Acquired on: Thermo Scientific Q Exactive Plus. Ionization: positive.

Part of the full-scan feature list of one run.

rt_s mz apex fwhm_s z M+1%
642 583.3598 8.7e5 5 - -
642 579.1029 7.9e5 5 - -
642 574.8463 7.8e5 4 2 70
642 583.1087 7.4e5 6 2 91
642 570.3386 7.2e5 5 2 65
642 570.5897 7.1e5 5 - -
642 574.5958 7.1e5 5 2 67
642 568.8466 6.5e5 6 2 57
642 578.8524 6.5e5 6 2 74
642 569.0974 6.2e5 6 - -
642 602.3790 6.2e5 5 - -
642 606.8859 6.1e5 3 - -
642 488.5140 5.8e5 4 - -
642 474.8928 5.6e5 4 - -
642 474.6921 5.0e5 3 - -
642 471.2871 5.0e5 4 - -
642 478.2983 4.8e5 3 - -
642 471.4877 4.7e5 4 - -
644 620.3843 3.2e6 4 3 87
644 595.6935 1.2e6 6 3 91
644 563.8232 9.2e5 5 - -
644 614.7090 8.6e5 5 3 106
644 609.0334 8.2e5 4 1 24
644 649.3869 8.0e5 4 2 67
644 603.3578 6.6e5 5 3 83
644 579.8531 6.4e5 6 2 62
644 469.7970 4.8e5 3 - -
645 629.3608 3.9e6 5 2 69
645 617.1403 3.8e6 3 2 37
645 616.8896 3.5e6 3 2 76
645 598.6222 2.2e6 5 - -
645 497.3192 1.9e6 3 - -
645 598.3714 1.9e6 6 2 76
645 608.6272 1.5e6 3 - -
645 497.1185 1.5e6 3 - -
645 497.5197 1.5e6 3 - -
645 612.8840 1.4e6 4 2 38
645 620.8477 1.4e6 5 2 64
645 604.3708 1.3e6 4 - -
645 600.1137 1.3e6 3 2 37
